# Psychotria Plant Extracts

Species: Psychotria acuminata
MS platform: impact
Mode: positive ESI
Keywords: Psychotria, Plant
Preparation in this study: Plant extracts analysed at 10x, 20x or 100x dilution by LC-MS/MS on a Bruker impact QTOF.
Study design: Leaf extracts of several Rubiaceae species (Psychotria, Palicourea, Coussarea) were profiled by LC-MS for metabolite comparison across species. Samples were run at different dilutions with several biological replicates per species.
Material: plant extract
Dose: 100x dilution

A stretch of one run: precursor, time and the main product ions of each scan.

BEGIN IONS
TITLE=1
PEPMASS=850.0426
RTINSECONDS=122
185.9474 12
221.9446 12
497.9485 12
523.9654 18
530.2422 15
535.9174 12
675.9674 16
794.9410 12
807.8265 13
807.9951 100
END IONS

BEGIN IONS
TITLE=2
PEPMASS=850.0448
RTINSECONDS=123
148.9675 11
429.0598 10
432.9894 11
563.9705 12
569.3340 10
675.9758 16
695.9757 15
805.6724 10
808.0031 100
808.9906 22
END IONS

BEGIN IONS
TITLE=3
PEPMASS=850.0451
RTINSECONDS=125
106.1414 11
431.9481 16
472.9463 12
563.9622 11
655.9730 17
675.9732 22
675.9905 18
676.0039 20
807.9901 100
809.0069 43
END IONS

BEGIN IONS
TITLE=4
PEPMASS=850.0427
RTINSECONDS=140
328.9731 12
431.9456 12
563.9330 12
583.9776 17
675.9819 16
693.9689 13
695.9724 12
808.0021 100
809.0145 26
810.0193 12
END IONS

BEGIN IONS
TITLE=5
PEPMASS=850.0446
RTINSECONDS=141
173.9820 10
177.9912 12
319.9388 16
391.9319 9
451.9706 10
563.9628 11
675.9824 17
695.9950 16
807.9999 100
808.9989 22
END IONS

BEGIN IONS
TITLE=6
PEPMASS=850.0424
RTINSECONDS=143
323.6557 11
328.9660 10
330.3318 13
411.9557 11
563.9596 12
564.9700 11
675.9921 11
807.9988 100
809.0042 19
810.0088 15
END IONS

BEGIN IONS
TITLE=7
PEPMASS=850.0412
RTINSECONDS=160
175.9962 8
426.0189 8
431.9530 9
563.9804 12
655.9868 11
675.9855 19
690.9751 8
807.9973 100
808.9965 14
810.0143 8
END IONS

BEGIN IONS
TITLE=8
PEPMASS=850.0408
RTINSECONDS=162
251.0858 12
256.9622 13
432.9275 12
451.9490 12
537.0837 13
543.9536 15
656.9507 15
675.9783 31
807.9983 100
809.0116 38
END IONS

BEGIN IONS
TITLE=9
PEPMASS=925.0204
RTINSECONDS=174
321.9298 3
341.9374 3
453.9491 4
545.9423 3
565.9666 7
677.9752 14
789.9871 16
790.9985 3
922.0099 100
923.0125 34
END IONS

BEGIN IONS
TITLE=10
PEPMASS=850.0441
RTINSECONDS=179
187.9475 10
324.2361 10
348.9935 10
359.9333 10
451.9524 12
599.0563 10
635.9561 12
675.9878 27
807.9982 100
809.0010 21
END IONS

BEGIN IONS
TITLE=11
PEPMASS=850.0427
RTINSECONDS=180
195.9967 10
215.9750 12
252.7822 11
329.9775 10
427.9966 11
542.0026 10
656.9989 10
675.9799 10
808.0074 100
809.0066 24
END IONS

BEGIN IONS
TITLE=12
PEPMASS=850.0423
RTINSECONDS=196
220.9732 11
227.9836 11
276.9830 11
439.9862 11
543.9708 16
655.9767 12
790.0554 11
807.7928 12
808.0001 100
808.9969 28
END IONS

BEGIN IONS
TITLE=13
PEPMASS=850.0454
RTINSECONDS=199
245.7781 9
250.9198 10
304.9219 9
563.9796 10
658.0250 11
675.9740 14
695.9910 12
805.5285 9
807.9961 100
808.9959 40
END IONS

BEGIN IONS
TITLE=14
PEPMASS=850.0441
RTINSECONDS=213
124.1222 11
175.9898 14
212.9062 11
339.2763 11
563.9600 19
679.9443 10
807.8844 11
808.0015 100
809.0106 26
809.9926 13
END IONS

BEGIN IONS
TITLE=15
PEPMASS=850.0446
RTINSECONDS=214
175.9843 11
278.2931 8
323.1371 7
431.9434 8
451.9615 7
543.9649 10
675.9731 15
807.9985 100
808.9860 13
810.0035 10
END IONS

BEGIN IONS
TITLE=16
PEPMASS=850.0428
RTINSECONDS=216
237.9594 9
292.9369 9
330.4115 9
360.9514 9
471.9596 14
675.9941 21
683.4981 10
807.8661 9
808.0037 100
808.9991 36
END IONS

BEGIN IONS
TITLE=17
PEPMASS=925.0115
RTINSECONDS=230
250.9132 4
453.9479 5
545.9577 4
565.9644 3
677.9753 17
678.9667 4
789.9881 16
790.9945 4
922.0103 100
923.0140 41
END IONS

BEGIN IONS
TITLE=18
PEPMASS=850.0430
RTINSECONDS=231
261.9779 13
268.0106 13
543.9645 15
563.9699 14
564.9788 15
651.1252 13
675.9784 24
694.0082 13
807.9957 100
808.9933 29
END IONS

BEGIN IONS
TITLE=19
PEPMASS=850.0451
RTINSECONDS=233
431.9579 17
472.9482 11
543.9479 14
563.9722 12
664.0426 12
675.9794 34
676.9745 15
808.0026 100
809.0025 31
809.9962 21
END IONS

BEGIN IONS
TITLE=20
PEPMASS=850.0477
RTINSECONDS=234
287.0431 10
317.9344 11
319.9291 16
462.0150 18
523.9566 12
525.9612 10
675.9769 14
695.9877 12
807.9994 100
809.0037 17
END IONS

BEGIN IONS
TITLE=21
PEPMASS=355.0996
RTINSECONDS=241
96.0370 11
110.0899 10
117.0322 31
135.0439 65
145.0290 40
163.0365 100
164.0381 15
199.0642 11
222.1138 10
225.0810 11
END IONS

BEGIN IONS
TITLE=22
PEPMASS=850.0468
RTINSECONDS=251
212.9205 11
266.9363 7
328.9623 8
451.5180 8
451.9579 8
504.2124 8
675.9839 9
676.9573 9
808.0043 100
809.0024 14
END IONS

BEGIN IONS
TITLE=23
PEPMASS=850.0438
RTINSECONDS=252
193.9983 11
265.0698 12
300.0100 13
348.9785 11
422.1658 11
543.9594 12
635.6065 11
675.9932 27
807.9967 100
809.0018 42
END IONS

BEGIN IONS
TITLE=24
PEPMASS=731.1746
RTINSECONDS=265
163.0392 16
183.8553 11
185.0122 12
185.0312 11
197.0569 12
326.3828 12
377.0812 100
378.0790 31
378.1187 12
411.0540 12
END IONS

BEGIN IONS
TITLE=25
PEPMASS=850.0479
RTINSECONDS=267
153.9816 9
252.9658 8
273.0683 10
308.9597 9
348.9750 10
350.6948 9
431.9425 10
675.9828 20
808.0024 100
809.0024 29
END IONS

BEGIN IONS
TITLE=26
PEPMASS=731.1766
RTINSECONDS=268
135.0438 3
163.0400 16
185.0188 5
215.0509 7
331.0767 4
359.0730 5
377.0840 100
378.0873 20
379.0894 6
585.1125 3
END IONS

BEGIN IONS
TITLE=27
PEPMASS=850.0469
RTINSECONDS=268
177.9874 9
228.9975 9
254.9723 8
451.9482 8
454.9461 8
523.9677 13
563.9776 10
675.9716 27
808.0061 100
808.9938 24
END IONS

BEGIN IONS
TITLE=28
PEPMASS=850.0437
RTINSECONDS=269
114.8408 12
299.9309 17
451.9519 12
543.9547 22
635.9758 13
675.9842 41
676.0468 12
807.9991 100
809.0125 27
809.9899 17
END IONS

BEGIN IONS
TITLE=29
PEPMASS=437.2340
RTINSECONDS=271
120.0430 12
127.1113 13
139.0358 11
167.0047 11
211.1325 11
226.9901 10
272.9698 12
283.0311 11
284.0901 14
437.2325 100
END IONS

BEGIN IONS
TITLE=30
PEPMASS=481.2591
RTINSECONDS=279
200.9795 5
201.0133 6
202.1323 5
275.0979 6
301.0522 5
341.9098 6
401.9587 5
427.2029 7
459.5383 5
481.2607 100
END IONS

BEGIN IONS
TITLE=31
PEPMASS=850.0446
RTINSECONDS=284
256.9639 17
283.1650 14
339.9437 19
451.9540 13
509.4508 12
563.9628 15
627.1553 12
690.1279 11
808.0004 100
808.9857 16
END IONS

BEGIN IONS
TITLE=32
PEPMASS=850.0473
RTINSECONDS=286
299.9172 8
319.9382 11
406.7093 8
451.9544 12
543.9464 9
655.9846 9
675.9841 21
693.9843 10
807.9974 100
808.9973 27
END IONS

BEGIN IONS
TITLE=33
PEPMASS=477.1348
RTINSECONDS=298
111.0526 11
117.0331 10
163.0365 13
274.1613 9
298.1033 10
316.0280 11
339.0671 13
347.0703 30
367.0079 10
477.1352 100
END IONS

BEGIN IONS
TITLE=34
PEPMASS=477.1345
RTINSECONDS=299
163.0412 29
164.0436 6
254.8910 6
265.1186 7
286.0694 6
297.0939 7
347.0741 18
348.0768 10
457.3138 5
477.1330 100
END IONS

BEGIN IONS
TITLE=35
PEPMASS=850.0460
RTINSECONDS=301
391.1199 15
477.1268 17
479.1516 15
543.9589 14
544.9654 13
583.9816 13
641.5163 13
675.9786 16
690.1485 15
808.0048 100
END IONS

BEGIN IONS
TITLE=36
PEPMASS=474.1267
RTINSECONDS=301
135.0423 13
163.0379 100
164.0397 18
167.0333 9
193.0515 7
237.0057 9
280.1719 7
313.2072 8
345.0315 9
347.0689 26
END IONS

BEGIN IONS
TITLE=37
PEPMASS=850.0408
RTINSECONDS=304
164.0496 13
258.9616 16
325.0931 14
369.3143 13
477.1394 24
634.7538 14
655.9882 16
675.9983 21
808.0026 100
808.9980 22
END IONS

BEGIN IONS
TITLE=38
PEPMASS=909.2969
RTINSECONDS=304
122.9364 10
163.0390 100
164.0455 14
181.0539 9
325.0912 91
326.0908 15
441.9562 8
469.0499 8
477.1264 14
478.1281 8
END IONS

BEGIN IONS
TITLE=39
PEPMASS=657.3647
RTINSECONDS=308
145.0271 10
163.0356 12
225.0571 10
263.0357 10
381.0222 10
454.5473 12
478.1418 10
531.1183 10
577.0683 12
657.3668 100
END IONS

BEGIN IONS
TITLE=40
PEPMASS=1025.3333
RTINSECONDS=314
359.1003 19
377.1130 40
378.1106 12
391.1292 53
392.1292 14
409.1393 97
410.1412 25
477.1333 14
571.1873 100
572.1907 35
END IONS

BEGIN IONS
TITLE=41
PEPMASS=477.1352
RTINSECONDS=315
153.0535 16
157.0070 10
163.0419 13
167.0279 10
207.1088 10
297.1008 17
347.0748 62
348.0804 15
464.0719 11
477.1334 100
END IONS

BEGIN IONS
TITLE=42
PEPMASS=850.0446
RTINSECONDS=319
144.0771 10
207.1261 10
348.9900 9
411.9439 9
451.9498 15
523.9663 13
543.9662 15
675.9787 20
808.0004 100
809.0036 11
END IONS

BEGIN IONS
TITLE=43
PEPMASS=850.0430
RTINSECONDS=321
175.9920 11
215.9693 10
259.1155 9
295.2033 12
384.9912 9
656.0660 9
675.9907 18
786.3788 10
807.9934 100
809.0033 29
END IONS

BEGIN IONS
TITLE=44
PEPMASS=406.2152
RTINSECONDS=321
180.0683 26
181.0740 41
233.1065 33
243.0862 26
277.0956 37
285.1030 41
289.0959 42
363.1342 36
381.1433 81
391.1280 100
END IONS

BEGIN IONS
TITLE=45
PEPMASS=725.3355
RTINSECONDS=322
182.0818 43
183.0962 11
239.1009 10
253.1162 36
279.0950 11
280.0927 26
297.1083 100
297.1557 10
298.1079 24
725.3290 11
END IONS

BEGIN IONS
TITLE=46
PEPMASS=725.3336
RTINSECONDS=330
97.9206 13
182.0816 36
183.0827 13
253.1151 33
254.1177 19
258.1218 17
280.0842 27
297.1063 100
298.1061 23
725.3436 13
END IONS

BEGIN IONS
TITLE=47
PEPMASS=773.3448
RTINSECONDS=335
109.0327 16
114.1168 10
141.0537 79
143.0731 11
179.0716 33
190.9391 10
211.0941 100
401.1963 14
403.3606 10
635.6020 10
END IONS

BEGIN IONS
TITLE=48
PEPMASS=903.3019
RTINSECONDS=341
174.0268 19
240.1211 23
241.1200 19
303.0783 30
317.0869 20
361.0717 22
399.0934 22
401.1350 21
463.1478 100
464.1492 34
END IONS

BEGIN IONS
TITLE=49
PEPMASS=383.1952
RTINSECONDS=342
144.0799 61
170.0947 22
208.0972 18
218.1009 18
221.1073 24
222.1195 21
223.1232 100
224.1252 18
251.1518 23
351.1655 27
END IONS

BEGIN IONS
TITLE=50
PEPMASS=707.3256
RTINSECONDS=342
164.0691 43
190.0813 14
235.1058 43
261.0798 13
262.0727 17
279.0962 100
280.1007 26
294.0992 25
336.1562 11
351.1513 14
END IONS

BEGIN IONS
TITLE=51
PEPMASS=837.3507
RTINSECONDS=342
144.8426 14
164.0686 33
235.1062 47
240.1196 15
261.0815 16
279.0987 100
280.1026 36
404.1884 16
559.6641 15
807.9924 15
END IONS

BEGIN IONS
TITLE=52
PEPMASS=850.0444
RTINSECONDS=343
164.0637 21
294.0915 19
295.0940 20
324.1145 16
351.0740 21
563.9607 22
675.9788 16
708.9998 16
807.9993 100
808.9985 24
END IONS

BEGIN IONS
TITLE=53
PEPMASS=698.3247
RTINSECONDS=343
162.1358 8
209.1015 10
240.0841 17
254.1025 11
258.1278 11
270.0975 100
271.0969 16
280.1089 8
281.0857 9
698.3249 9
END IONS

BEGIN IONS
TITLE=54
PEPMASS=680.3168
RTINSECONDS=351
164.0699 15
190.0831 28
204.0661 14
222.0743 22
252.0866 100
253.0905 35
254.0972 13
266.1039 35
309.1407 13
367.2065 12
END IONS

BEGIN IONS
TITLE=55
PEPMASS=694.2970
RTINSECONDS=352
266.1042 25
270.0948 40
280.0806 60
281.1148 26
294.0962 91
297.1091 43
298.0995 30
312.1010 24
336.1540 36
337.1408 100
END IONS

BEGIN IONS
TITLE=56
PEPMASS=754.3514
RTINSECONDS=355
164.0699 5
166.0845 5
196.0965 26
208.0999 4
240.1186 5
296.1096 4
326.1219 100
327.1252 14
409.1391 7
754.3472 5
END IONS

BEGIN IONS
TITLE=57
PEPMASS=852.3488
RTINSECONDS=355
164.0685 33
165.0724 12
170.0960 9
240.1237 10
250.1046 10
294.0968 100
295.1017 16
395.1914 9
807.9978 36
808.9895 16
END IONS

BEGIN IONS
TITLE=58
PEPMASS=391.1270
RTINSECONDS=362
244.0966 12
257.1059 27
259.1218 27
285.1006 16
287.1154 12
303.1122 37
331.1075 22
345.1201 20
347.1365 14
391.1276 100
END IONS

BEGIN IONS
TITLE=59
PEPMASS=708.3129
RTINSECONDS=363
164.0721 25
279.0959 43
280.0800 100
281.0813 32
284.1129 25
292.1612 40
293.1120 67
294.0988 47
308.1124 36
336.1518 80
END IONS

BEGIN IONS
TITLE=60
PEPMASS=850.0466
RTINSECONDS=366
178.0904 18
223.1519 20
308.1122 27
352.1537 24
807.9999 100
809.0038 21
846.4830 16
846.9849 15
847.4968 18
848.0167 21
END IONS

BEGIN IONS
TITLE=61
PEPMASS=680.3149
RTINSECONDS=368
190.0882 17
208.0984 18
222.0780 15
247.1434 15
252.0864 100
253.0877 18
254.1042 65
268.1219 13
280.1135 13
284.1132 30
END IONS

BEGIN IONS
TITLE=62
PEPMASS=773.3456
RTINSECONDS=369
179.0686 80
180.0726 34
181.0904 25
182.0810 24
211.0986 40
222.1129 63
223.1129 20
254.1370 100
272.1445 32
773.3505 28
END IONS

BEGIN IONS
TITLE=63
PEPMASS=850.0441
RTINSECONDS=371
175.9883 18
240.1197 18
252.1151 17
340.2192 17
451.9540 16
523.9686 17
582.0800 17
808.0002 100
809.0110 25
810.0033 17
END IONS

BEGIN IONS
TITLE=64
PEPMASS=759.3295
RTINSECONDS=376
180.1011 52
181.1058 23
190.0881 23
208.0952 100
209.0954 27
211.0890 20
222.1115 26
240.1223 79
551.1536 24
743.1987 25
END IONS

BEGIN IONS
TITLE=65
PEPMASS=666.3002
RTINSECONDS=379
164.0726 17
236.0917 65
240.1219 46
247.1443 26
250.1075 25
266.1016 100
267.1044 22
270.0972 53
284.1090 19
309.1439 51
END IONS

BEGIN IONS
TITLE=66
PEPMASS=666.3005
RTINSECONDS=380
204.1047 25
236.0920 79
247.1438 37
252.0854 44
266.1010 100
268.1121 47
270.0971 56
284.1140 33
293.1502 29
309.1424 73
END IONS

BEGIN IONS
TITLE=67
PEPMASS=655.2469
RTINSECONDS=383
165.0529 21
289.0578 29
359.1010 45
360.1027 22
363.1290 28
377.1121 45
391.1268 74
392.1338 23
409.1384 100
410.1423 25
END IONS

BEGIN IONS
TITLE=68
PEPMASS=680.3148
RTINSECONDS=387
164.0706 18
222.1099 16
247.1433 22
254.0975 27
264.1235 24
266.1020 100
280.0833 14
284.1100 29
309.1425 54
323.1599 22
END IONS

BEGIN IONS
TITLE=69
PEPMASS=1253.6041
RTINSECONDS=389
151.0713 14
179.0697 18
211.0958 20
243.1215 100
244.1263 19
521.1838 11
611.3120 17
643.3224 66
644.3242 39
712.3630 11
END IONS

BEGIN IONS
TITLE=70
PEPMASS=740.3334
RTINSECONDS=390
178.0886 38
179.0889 27
180.1011 25
294.0978 86
296.1071 62
308.1118 100
309.1156 28
337.1417 27
351.1542 74
391.1222 27
END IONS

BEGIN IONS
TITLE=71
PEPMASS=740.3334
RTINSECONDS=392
152.0701 19
221.1315 18
223.1512 22
270.0912 19
296.1122 20
307.1610 19
308.1113 88
309.1134 31
331.1404 29
351.1529 100
END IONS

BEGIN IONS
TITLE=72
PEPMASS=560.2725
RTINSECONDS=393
129.0212 15
164.0687 28
170.0959 27
178.0846 100
179.0899 15
213.0804 15
221.1274 37
299.1455 16
304.1543 16
323.2084 15
END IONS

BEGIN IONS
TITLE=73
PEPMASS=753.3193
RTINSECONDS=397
307.0683 15
331.1089 14
359.0990 50
363.1326 16
377.1138 60
391.1285 96
392.1331 31
409.1391 100
410.1438 24
753.3154 13
END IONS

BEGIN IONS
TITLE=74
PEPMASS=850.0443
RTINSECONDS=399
144.0723 22
222.1119 37
232.1041 27
431.9585 24
655.9771 30
675.9728 21
693.9908 21
782.3430 23
808.0107 100
809.0065 21
END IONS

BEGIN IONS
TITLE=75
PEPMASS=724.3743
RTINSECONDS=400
164.0703 16
196.0949 11
254.1415 9
294.0934 11
296.1476 100
297.1525 16
308.1097 14
342.1272 9
351.1548 9
352.1560 9
END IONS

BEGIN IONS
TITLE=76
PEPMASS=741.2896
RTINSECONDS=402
233.1089 37
245.1051 59
317.1236 46
347.1354 54
595.2706 100
596.2651 38
639.2626 45
665.2730 42
709.2702 46
741.2920 37
END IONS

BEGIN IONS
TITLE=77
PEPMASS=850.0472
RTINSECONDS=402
240.1186 13
245.9371 11
254.9735 10
319.9533 12
359.9387 12
563.9658 13
655.9975 11
675.9777 16
808.0044 100
809.0223 16
END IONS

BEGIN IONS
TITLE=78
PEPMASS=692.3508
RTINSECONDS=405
164.0693 48
222.1505 19
264.1218 99
266.1344 21
278.1360 100
279.1443 29
296.1459 19
321.1771 25
363.2060 19
648.3630 19
END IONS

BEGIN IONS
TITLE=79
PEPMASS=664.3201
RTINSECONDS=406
180.1029 21
224.1264 16
236.0903 17
238.1097 26
250.1070 100
251.1070 18
264.1158 20
265.1537 17
266.1022 24
293.1487 55
END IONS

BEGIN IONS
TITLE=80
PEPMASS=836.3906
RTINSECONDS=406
144.0795 16
164.0721 29
211.2569 12
236.1669 14
259.0930 12
278.1383 100
279.1396 12
336.0722 13
377.2162 13
792.3878 12
END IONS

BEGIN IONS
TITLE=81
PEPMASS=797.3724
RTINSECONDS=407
146.0595 29
182.0812 61
188.0690 100
189.0745 21
347.1404 15
369.1418 67
370.1392 16
383.1560 10
384.1579 8
797.3691 8
END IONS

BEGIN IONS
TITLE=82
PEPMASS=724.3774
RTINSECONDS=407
164.0727 13
178.0862 10
196.0958 27
264.1202 10
296.1469 100
297.1516 18
308.1152 14
312.1213 16
314.1380 10
328.1145 10
END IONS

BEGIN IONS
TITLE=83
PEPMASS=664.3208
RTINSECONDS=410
178.0839 15
236.0939 18
238.1089 14
249.1572 10
250.1064 100
251.1116 10
268.1154 29
293.1496 63
294.1558 11
381.1785 10
END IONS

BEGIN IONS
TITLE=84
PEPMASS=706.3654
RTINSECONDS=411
164.0689 25
178.0882 8
180.0992 9
278.1374 100
279.1407 24
280.1441 11
281.1575 10
294.0968 8
308.1345 10
312.1274 13
END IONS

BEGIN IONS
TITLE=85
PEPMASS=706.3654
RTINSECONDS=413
164.0729 12
258.7150 6
278.1374 100
279.1418 30
280.1481 14
281.1173 11
294.0933 24
312.1043 9
335.1947 9
337.1364 23
END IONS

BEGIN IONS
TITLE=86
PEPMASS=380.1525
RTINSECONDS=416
139.0381 19
143.0694 20
144.0799 100
146.0642 21
179.0562 15
226.0747 21
289.0593 14
349.1657 16
372.1358 21
373.1478 14
END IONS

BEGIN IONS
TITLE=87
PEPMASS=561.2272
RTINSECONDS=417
166.0857 8
178.0832 9
179.0691 9
180.0778 8
211.1007 10
240.1206 9
292.1069 100
293.1088 20
294.1069 28
295.1060 12
END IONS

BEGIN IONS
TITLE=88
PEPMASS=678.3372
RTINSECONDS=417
178.0851 18
264.1246 16
266.1399 13
278.1367 27
282.0918 31
293.1455 13
294.0963 100
321.1826 14
337.1372 33
353.1667 13
END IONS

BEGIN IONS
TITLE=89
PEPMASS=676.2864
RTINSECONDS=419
189.1054 17
222.1109 20
264.1212 25
278.1407 21
279.1202 18
282.0970 24
294.0971 100
337.1341 45
338.1516 32
352.1538 26
END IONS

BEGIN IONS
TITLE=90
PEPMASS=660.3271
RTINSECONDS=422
164.0699 23
264.1227 100
265.1262 26
266.1001 20
266.1378 28
278.1376 26
280.1171 14
291.1302 24
321.1773 29
323.1613 11
END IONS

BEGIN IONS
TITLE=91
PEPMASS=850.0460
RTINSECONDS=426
171.0646 13
175.9868 14
391.1348 13
563.9603 18
635.7472 13
655.9668 15
670.2526 16
729.7214 13
808.0026 100
808.9974 38
END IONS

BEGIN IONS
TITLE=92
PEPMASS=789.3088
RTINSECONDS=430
295.1082 11
325.1206 29
363.1631 17
419.1960 23
421.2117 23
465.1997 100
466.2049 38
701.3306 30
757.2905 14
789.3121 70
END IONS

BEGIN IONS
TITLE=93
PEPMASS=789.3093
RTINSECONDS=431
279.1124 15
281.1207 23
325.1181 20
419.1972 41
421.2094 32
465.2009 100
466.2065 36
669.2889 18
701.3387 18
789.3077 52
END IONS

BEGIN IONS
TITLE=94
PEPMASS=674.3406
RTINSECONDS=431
164.0702 27
178.0872 10
278.1374 100
279.1371 24
280.1525 32
282.1233 13
291.2069 22
292.1502 26
335.1953 21
630.3596 11
END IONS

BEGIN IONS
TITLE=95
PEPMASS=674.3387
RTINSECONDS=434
164.0672 19
220.1342 7
259.1765 7
278.1384 100
279.1376 14
280.1540 15
291.2054 8
292.1514 16
304.1580 8
335.1921 17
END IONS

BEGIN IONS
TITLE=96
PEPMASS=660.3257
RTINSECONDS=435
178.0869 28
264.1245 34
265.1252 21
277.1877 30
278.1382 100
279.1364 24
280.1155 23
289.1546 27
321.1777 51
322.1772 20
END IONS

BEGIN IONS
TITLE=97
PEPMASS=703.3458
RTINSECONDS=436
144.0822 26
164.0710 31
178.0860 19
278.1386 100
279.1417 27
292.1539 60
308.1523 18
335.1966 24
662.3805 24
701.3193 18
END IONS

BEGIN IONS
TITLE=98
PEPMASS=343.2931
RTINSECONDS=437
95.0844 8
109.1013 9
111.9605 8
183.1752 18
204.0639 8
223.1234 8
234.0488 10
240.2311 100
241.2363 25
267.1022 8
END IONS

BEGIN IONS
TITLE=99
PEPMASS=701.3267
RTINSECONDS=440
144.0799 60
172.0971 17
249.1380 20
250.1301 21
263.1576 39
277.1663 18
292.1516 28
307.1378 21
335.1951 30
701.3324 100
END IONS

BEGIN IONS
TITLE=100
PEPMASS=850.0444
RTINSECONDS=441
174.0920 11
254.9703 11
365.8266 11
409.0925 11
523.9695 13
675.9764 32
728.5119 11
774.6180 11
808.0021 100
808.9845 26
END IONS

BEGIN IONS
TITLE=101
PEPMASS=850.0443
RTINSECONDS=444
209.0985 11
257.0818 12
328.9567 10
349.1423 10
359.9539 11
563.9734 16
655.9572 12
675.9774 18
807.9981 100
808.9982 13
END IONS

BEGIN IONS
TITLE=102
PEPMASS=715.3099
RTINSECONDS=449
263.1183 9
281.1277 31
282.1317 4
349.1546 11
350.1570 5
433.1758 4
435.1925 100
436.1928 25
437.1989 7
715.3051 8
END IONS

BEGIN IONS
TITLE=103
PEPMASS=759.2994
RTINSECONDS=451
252.0899 8
259.0612 8
281.1274 48
282.1305 14
394.1496 11
479.1816 100
480.1848 31
481.1895 16
757.4679 11
759.2953 20
END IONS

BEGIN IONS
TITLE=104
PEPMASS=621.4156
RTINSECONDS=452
166.0647 9
214.1131 11
245.0984 9
257.9795 13
259.0420 10
277.1454 9
315.1725 9
370.9996 10
377.7271 10
621.4204 100
END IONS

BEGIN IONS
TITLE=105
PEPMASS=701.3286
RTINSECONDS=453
144.0801 100
145.0807 23
250.1459 21
251.1535 27
263.1608 21
277.1733 18
307.1420 35
349.1507 18
364.2087 27
701.3330 90
END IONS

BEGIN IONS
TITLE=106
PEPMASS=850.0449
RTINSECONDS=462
335.1063 11
347.9867 13
386.9308 11
543.9836 11
562.0826 13
675.9408 17
675.9929 14
807.9939 100
809.0090 29
809.1233 11
END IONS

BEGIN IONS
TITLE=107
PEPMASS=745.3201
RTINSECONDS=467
144.0792 20
221.1223 21
281.1290 81
395.1595 39
421.1997 19
465.2001 100
466.2050 38
670.3032 19
701.3293 23
745.3190 56
END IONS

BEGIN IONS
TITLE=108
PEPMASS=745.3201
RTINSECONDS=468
144.0811 16
281.1278 43
363.1758 15
419.1996 16
421.2166 23
465.2025 100
466.2065 27
669.3110 17
701.3337 16
745.3150 33
END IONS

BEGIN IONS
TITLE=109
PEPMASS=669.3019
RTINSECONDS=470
279.1145 44
280.1159 10
281.1285 23
287.1581 11
315.1525 11
345.1593 100
346.1608 30
347.1658 12
389.1861 67
390.1900 12
END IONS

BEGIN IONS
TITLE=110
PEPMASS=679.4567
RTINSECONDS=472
128.9489 10
154.0928 10
171.1090 9
219.8770 9
399.1706 23
441.0449 9
477.0586 10
509.5002 10
605.7490 9
679.4606 100
END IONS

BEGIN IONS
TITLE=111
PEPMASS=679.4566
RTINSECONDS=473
182.0813 9
276.7048 10
281.1245 14
327.1049 11
330.1288 9
343.1437 12
356.2780 7
399.1714 17
647.2679 8
679.4598 100
END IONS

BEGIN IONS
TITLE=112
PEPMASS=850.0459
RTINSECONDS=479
248.9178 13
297.1490 12
379.0280 14
655.9990 16
675.9757 24
688.2264 13
700.4144 12
807.9958 100
808.9866 13
809.0065 24
END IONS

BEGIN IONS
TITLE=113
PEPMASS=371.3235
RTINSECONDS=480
142.0133 11
144.0791 13
174.9180 9
202.0163 9
211.2064 12
222.1111 10
263.8336 11
268.2630 100
269.1879 9
281.1305 19
END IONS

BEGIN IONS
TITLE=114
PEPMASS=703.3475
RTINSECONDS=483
144.0800 100
145.0847 24
281.1266 15
309.1641 18
321.1625 21
352.1550 38
364.1935 31
373.1538 22
381.1823 42
701.3351 29
END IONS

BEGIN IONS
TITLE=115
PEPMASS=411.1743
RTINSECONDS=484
98.9750 10
127.0131 10
127.0528 10
139.0384 15
152.1422 10
210.1185 10
217.0821 100
218.0875 15
235.0989 10
255.1165 10
END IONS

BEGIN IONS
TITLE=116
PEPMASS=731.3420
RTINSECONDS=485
144.0806 67
221.1078 100
222.1106 36
279.1133 34
281.1265 35
394.1852 18
419.1968 21
547.2401 21
729.3334 27
731.3397 68
END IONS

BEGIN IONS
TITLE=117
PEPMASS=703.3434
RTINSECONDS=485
143.0724 11
144.0804 100
145.0828 11
221.1268 10
249.1354 14
309.1537 10
322.1702 10
373.1518 13
421.2061 11
701.3146 11
END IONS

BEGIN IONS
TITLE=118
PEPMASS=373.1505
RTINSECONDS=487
219.1898 9
249.0967 13
255.2303 100
256.2346 25
272.0793 9
279.1084 12
281.1276 37
282.1275 21
301.1178 9
322.1216 10
END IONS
